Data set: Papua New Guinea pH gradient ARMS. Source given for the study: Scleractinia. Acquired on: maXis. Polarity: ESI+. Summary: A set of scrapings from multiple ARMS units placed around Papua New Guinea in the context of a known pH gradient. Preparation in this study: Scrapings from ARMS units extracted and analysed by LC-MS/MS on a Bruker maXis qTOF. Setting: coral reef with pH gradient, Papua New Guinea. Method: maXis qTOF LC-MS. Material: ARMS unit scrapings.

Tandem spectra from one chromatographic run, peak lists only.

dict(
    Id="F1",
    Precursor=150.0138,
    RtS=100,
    mz=[84.961,89.017,97.961,104.008,104.911,105.031,110.009,114.986,116.932,118.067,119.049,122.020,129.014,134.100,135.103,136.115],
    height=[8,27,21,22,17,21,24,19,15,22,20,19,24,27,100,21]
)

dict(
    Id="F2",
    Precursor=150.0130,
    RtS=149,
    mz=[78.995,88.019,106.959,110.004,119.066,120.082,120.943,121.090,122.930,125.949,132.004,134.098,135.104,136.104,137.015],
    height=[14,12,4,10,9,12,11,15,5,15,19,29,100,18,15]
)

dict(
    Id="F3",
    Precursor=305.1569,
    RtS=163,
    mz=[107.089,117.057,132.084,153.083,153.914,157.130,160.076,163.022,172.106,181.014,189.926,197.071,224.933,233.034,248.972,260.042,264.911,298.986,303.261,305.159],
    height=[12,9,9,5,4,6,8,8,7,8,6,8,8,10,6,8,7,8,4,100]
)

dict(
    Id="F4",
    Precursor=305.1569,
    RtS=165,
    mz=[108.053,110.061,112.990,134.926,170.972,172.038,177.049,179.033,185.004,195.028,200.911,200.953,201.205,223.884,227.889,230.063,230.142,232.108,247.116,256.862,259.115,261.151,263.914,264.927,296.054,303.233,305.157],
    height=[7,4,6,5,6,7,7,8,3,4,7,4,5,5,2,5,5,6,6,7,5,5,4,7,4,3,100]
)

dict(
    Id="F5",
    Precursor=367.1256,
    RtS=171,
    mz=[100.992,120.080,145.018,152.139,163.024,188.917,189.042,190.046,196.970,207.052,213.088,221.191,225.073,231.051,233.069,234.074,251.074,264.940,265.102,274.903,276.876,277.094,295.120,307.197,318.855,321.118,338.972,347.163],
    height=[17,17,48,21,24,18,28,19,19,17,23,18,20,22,100,27,28,20,19,21,18,61,19,20,18,57,18,25]
)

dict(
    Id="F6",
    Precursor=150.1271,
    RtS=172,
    mz=[91.054,103.056,107.073,120.079,121.083,132.084,134.095,135.103,135.181,135.927,136.022,136.064,136.105,148.108,150.126],
    height=[8,7,6,36,5,7,21,100,2,2,4,2,6,7,35]
)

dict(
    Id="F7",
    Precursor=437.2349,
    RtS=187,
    mz=[143.995,171.101,177.067,182.089,194.117,213.076,241.043,241.096,266.013,266.877,274.919,275.051,276.935,277.141,295.150,305.131,339.660,347.103,352.055,378.390,379.176,380.328,402.103,404.233,413.157,431.838,435.336,437.235],
    height=[6,5,7,6,4,6,6,4,6,5,6,7,5,5,5,5,4,5,5,6,4,5,4,5,4,5,4,100]
)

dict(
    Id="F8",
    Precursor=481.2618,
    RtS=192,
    mz=[174.059,201.128,221.120,227.102,229.991,233.083,236.930,252.103,260.042,262.126,282.906,297.082,306.907,311.889,322.169,332.938,344.036,372.894,385.426,388.166,393.213,402.978,415.912,421.075,427.960,442.177,459.178,481.258],
    height=[10,8,12,9,11,10,8,8,10,10,7,11,10,9,7,10,5,11,14,10,8,12,9,8,9,13,6,100]
)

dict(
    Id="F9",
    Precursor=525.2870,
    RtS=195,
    mz=[107.968,141.032,157.150,197.048,218.112,219.147,227.088,251.052,261.119,284.096,291.137,302.963,317.180,323.077,323.159,324.176,327.942,330.944,340.153,340.906,402.367,441.952,454.347,460.985,478.218,523.095,523.245,525.288],
    height=[15,11,14,14,10,14,13,11,12,11,11,11,10,13,16,11,11,10,10,13,12,10,13,11,10,11,14,100]
)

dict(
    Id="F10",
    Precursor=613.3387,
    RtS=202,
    mz=[227.174,251.156,269.116,325.119,345.126,362.237,367.907,376.141,380.407,394.007,412.891,424.956,425.899,432.079,447.206,450.528,485.759,493.859,498.039,498.283,500.962,501.799,503.852,525.880,526.048,570.098,607.432,613.336],
    height=[13,9,10,12,17,15,10,10,15,16,15,15,11,10,10,10,13,11,9,12,12,10,10,16,11,14,12,100]
)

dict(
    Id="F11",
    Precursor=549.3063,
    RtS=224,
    mz=[145.019,158.962,179.961,221.114,245.166,246.162,247.141,252.979,258.152,274.171,291.156,303.868,342.808,346.829,363.993,377.845,381.250,388.175,392.098,397.888,407.823,411.872,420.904,424.989,452.262,464.847,473.793,476.905],
    height=[15,12,16,12,100,20,14,15,11,15,14,9,11,10,16,11,16,13,17,10,10,12,13,13,14,11,11,15]
)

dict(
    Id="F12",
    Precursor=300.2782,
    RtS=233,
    mz=[98.972,103.072,113.962,115.016,140.143,141.151,158.955,159.140,166.962,171.146,188.918,189.098,195.042,196.979,203.910,209.150,215.147,224.951,225.080,235.162,238.065,239.230,253.930,257.138,269.930,270.961,283.962,292.991],
    height=[14,17,15,14,100,13,16,13,20,19,13,14,17,14,17,16,14,15,15,15,16,17,14,16,19,15,12,17]
)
